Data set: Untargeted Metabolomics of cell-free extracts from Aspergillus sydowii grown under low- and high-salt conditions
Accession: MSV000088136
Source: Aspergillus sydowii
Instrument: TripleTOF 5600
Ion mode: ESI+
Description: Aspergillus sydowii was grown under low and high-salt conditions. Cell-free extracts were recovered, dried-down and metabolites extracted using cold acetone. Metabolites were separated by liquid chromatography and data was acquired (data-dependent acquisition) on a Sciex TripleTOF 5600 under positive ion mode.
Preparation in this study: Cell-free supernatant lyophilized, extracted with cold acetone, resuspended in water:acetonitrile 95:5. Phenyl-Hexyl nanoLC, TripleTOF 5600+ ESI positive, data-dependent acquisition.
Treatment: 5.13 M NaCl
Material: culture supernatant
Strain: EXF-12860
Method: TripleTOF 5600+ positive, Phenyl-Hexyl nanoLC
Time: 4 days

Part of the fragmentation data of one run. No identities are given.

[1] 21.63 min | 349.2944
57.0750 (6%) 71.0899 (15%) 85.0979 (7%) 89.0602 (45%) 99.0436 (31%) 100.0456 (11%) 133.0843 (45%) 173.0141 (16%) 193.0934 (17%) 195.0550 (7%) 195.1229 (90%) 199.2009 (14%) 214.0374 (27%) 216.0598 (40%) 217.1432 (11%) 237.1143 (11%) 238.1163 (61%) 261.0427 (12%) 293.0674 (69%) 303.1224 (32%) 303.1899 (28%) 331.0522 (9%) 332.1488 (31%) 349.2971 (100%)

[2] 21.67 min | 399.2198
57.0723 (4%) 83.0870 (5%) 101.0960 (16%) 119.0849 (82%) 199.0718 (87%) 225.0823 (4%) 299.1610 (100%) 311.1476 (5%) 311.2086 (4%)

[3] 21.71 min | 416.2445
119.0857 (100%) 131.0658 (5%) 131.0733 (9%) 133.0683 (6%) 135.0791 (27%) 265.1465 (52%) 312.1494 (5%) 319.2952 (14%) 399.2009 (13%) 399.2222 (75%) 416.2495 (7%)

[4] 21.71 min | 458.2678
60.0579 (100%) 60.0827 (7%) 139.0791 (10%) 221.1604 (13%) 283.2519 (7%) 311.2849 (56%) 311.3033 (34%) 311.3311 (15%) 417.1184 (17%) 439.8169 (38%) 440.2444 (13%) 440.2991 (18%) 440.8046 (31%) 458.2721 (7%)

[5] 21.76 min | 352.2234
60.0579 (100%) 109.1034 (5%) 235.1676 (9%) 275.1851 (4%) 282.1625 (10%) 292.0956 (47%) 293.0677 (8%) 293.1728 (4%) 306.1572 (5%) 317.2256 (12%) 317.2770 (5%) 334.1249 (13%) 335.2885 (12%) 337.0872 (8%) 352.2226 (19%)

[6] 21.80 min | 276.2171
111.0446 (13%) 129.0536 (30%) 185.1168 (100%) 188.9873 (6%) 233.1182 (5%) 235.0123 (6%) 259.0569 (4%) 259.1920 (36%) 261.1477 (21%)

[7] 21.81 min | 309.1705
161.0959 (100%) 203.1064 (39%) 217.1385 (4%) 218.1436 (6%) 219.1403 (44%) 220.1620 (9%) 221.1175 (13%) 221.1560 (47%) 249.1914 (8%) 267.1978 (22%) 272.8842 (5%)

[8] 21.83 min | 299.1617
57.0762 (5%) 116.0548 (5%) 118.0494 (5%) 130.9338 (10%) 187.0020 (29%) 211.1689 (5%) 217.1949 (6%) 225.8598 (5%) 225.8840 (7%) 234.9382 (7%) 239.1686 (5%) 243.0737 (10%) 253.1952 (5%) 257.2442 (12%) 257.2598 (8%) 258.0676 (5%) 266.8888 (12%) 281.0492 (27%) 281.1341 (13%) 281.2453 (13%) 283.0494 (100%) 283.0785 (5%) 299.1590 (87%)

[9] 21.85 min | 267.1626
161.0950 (40%) 203.1065 (22%) 217.1358 (6%) 218.1412 (9%) 219.1403 (100%) 220.1607 (9%) 221.1553 (93%) 247.1728 (30%) 249.1877 (23%)

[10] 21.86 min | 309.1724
137.0603 (4%) 161.0961 (100%) 193.1560 (6%) 203.1087 (46%) 217.1394 (10%) 218.1414 (17%) 219.1413 (75%) 220.1572 (11%) 221.1194 (11%) 221.1544 (89%) 247.1736 (13%) 249.1873 (20%) 254.8643 (6%) 267.1978 (46%) 272.8772 (19%) 291.2484 (4%)

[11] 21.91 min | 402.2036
60.0583 (100%) 171.1040 (4%) 244.1735 (35%) 251.1167 (8%) 259.1140 (5%) 272.8904 (10%) 279.0320 (5%) 283.2577 (14%) 287.0229 (5%) 295.1011 (18%) 303.1191 (7%) 314.1134 (6%) 315.1081 (8%) 317.1401 (40%) 324.0337 (4%) 330.1422 (4%) 343.1130 (4%) 356.0592 (4%) 356.1218 (6%) 356.1551 (4%) 356.3514 (4%) 361.0657 (8%) 361.1335 (5%) 361.1743 (16%) 361.1870 (24%) 361.2056 (8%) 402.1992 (16%)

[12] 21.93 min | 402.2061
60.0580 (100%) 141.0962 (6%) 221.0791 (5%) 244.1707 (8%) 281.0488 (11%) 283.2703 (16%) 295.1111 (12%) 317.1361 (7%) 361.1789 (6%) 361.1968 (19%) 384.1796 (8%) 384.2944 (5%) 385.2049 (4%)

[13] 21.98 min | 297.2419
116.0528 (8%) 279.2308 (18%) 281.0503 (100%)

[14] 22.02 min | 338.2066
60.0577 (100%) 109.1012 (5%) 128.1134 (13%) 163.1504 (4%) 198.1864 (5%) 239.1300 (10%) 279.0958 (20%) 281.0473 (22%) 284.6861 (11%) 292.1207 (6%) 296.3337 (20%) 301.9034 (9%) 321.0656 (6%) 321.1964 (33%) 321.3141 (41%)

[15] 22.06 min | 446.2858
60.0590 (8%) 73.0481 (5%) 147.0646 (6%) 325.9829 (6%) 341.0188 (32%) 342.0172 (100%) 430.0930 (23%)

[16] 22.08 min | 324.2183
57.0739 (4%) 85.0338 (15%) 149.0236 (72%) 190.9876 (37%) 205.0805 (12%) 205.0930 (8%) 221.1106 (40%) 222.1164 (100%) 236.0930 (8%) 268.1689 (61%) 278.1303 (36%) 283.0958 (63%) 291.0679 (18%) 307.1735 (19%) 307.2390 (28%) 307.2650 (19%)

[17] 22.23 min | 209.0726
57.0725 (15%) 115.0769 (5%) 121.0284 (34%) 121.0620 (6%) 123.0025 (9%) 135.1191 (12%) 139.0380 (100%) 144.0017 (27%) 149.0230 (7%) 149.0933 (5%) 149.1326 (11%) 151.0343 (5%) 153.0070 (12%) 153.0902 (9%) 153.1345 (4%) 163.0340 (38%) 163.0750 (11%) 167.0658 (13%) 173.1319 (5%) 178.9669 (20%) 181.0471 (8%) 190.9340 (6%) 191.1054 (4%) 191.1414 (7%) 191.1810 (19%) 192.1344 (5%) 206.9703 (27%)

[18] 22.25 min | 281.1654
149.0233 (61%) 150.0268 (79%) 151.0285 (100%) 206.0904 (9%) 207.0918 (19%) 281.1664 (15%)

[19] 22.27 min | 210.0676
57.0717 (19%) 114.9856 (18%) 121.0228 (9%) 122.0354 (9%) 122.0562 (60%) 140.0513 (29%) 145.0004 (100%) 169.0197 (43%) 177.9857 (22%) 180.9523 (56%) 182.0384 (22%)

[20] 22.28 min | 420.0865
217.9673 (31%) 218.9740 (8%) 248.9567 (6%) 263.9801 (10%) 274.0307 (100%) 276.0370 (4%) 289.9428 (4%) 289.9716 (8%) 292.0461 (15%) 304.0380 (14%) 306.0163 (4%) 323.0327 (8%) 346.0820 (10%) 364.0187 (8%) 379.0931 (10%)

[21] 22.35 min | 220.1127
142.0655 (3%) 205.1590 (73%) 218.1470 (5%) 220.1107 (100%)

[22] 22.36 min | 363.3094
57.0722 (4%) 89.0584 (30%) 107.0767 (6%) 133.0870 (37%) 177.1092 (12%) 195.1202 (33%) 213.0556 (4%) 217.0531 (19%) 253.1956 (4%) 257.2448 (6%) 260.2131 (3%) 261.0420 (75%) 275.1685 (5%) 279.0557 (12%) 305.1143 (9%) 343.1449 (4%) 345.1949 (5%) 363.3058 (100%)

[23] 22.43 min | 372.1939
60.0585 (4%) 73.0483 (5%) 267.0003 (13%) 268.0015 (31%) 282.0495 (5%) 356.0683 (100%)

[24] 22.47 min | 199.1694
69.0723 (34%) 71.0509 (6%) 111.0432 (13%) 111.1186 (100%) 157.0680 (5%) 157.9745 (11%) 199.1719 (58%)

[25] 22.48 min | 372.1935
73.0480 (5%) 267.0009 (16%) 268.0003 (40%) 356.0675 (100%)

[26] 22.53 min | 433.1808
119.0861 (100%) 351.1351 (59%) 369.1408 (15%) 392.1479 (11%) 433.1795 (18%)

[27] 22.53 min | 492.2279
60.0595 (14%) 325.0292 (5%) 327.0484 (4%) 352.1300 (5%) 367.0952 (8%) 369.1035 (20%) 369.1208 (6%) 410.1292 (100%) 428.1324 (20%) 451.1482 (7%)

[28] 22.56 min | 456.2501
60.0587 (100%) 149.0417 (13%) 373.0833 (5%) 415.1172 (16%)

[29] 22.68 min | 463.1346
73.0459 (8%) 149.0474 (16%) 207.0340 (48%) 223.0659 (66%) 225.0457 (7%) 243.0632 (7%) 281.0505 (87%) 297.0847 (5%) 335.1575 (33%) 341.0053 (8%) 341.0187 (39%) 341.0348 (22%) 342.0179 (100%) 355.0699 (59%) 355.1055 (6%) 376.1829 (72%) 381.1192 (34%) 381.1313 (6%) 385.8045 (9%) 394.1783 (23%) 394.2007 (6%) 397.1769 (9%) 422.1319 (56%) 422.1737 (6%) 429.0998 (9%) 430.0560 (9%) 430.0745 (19%) 430.0952 (30%) 446.1071 (5%) 446.1253 (16%)

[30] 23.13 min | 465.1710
365.1418 (7%) 383.1176 (23%) 385.2910 (9%) 424.1469 (100%) 442.1573 (11%)
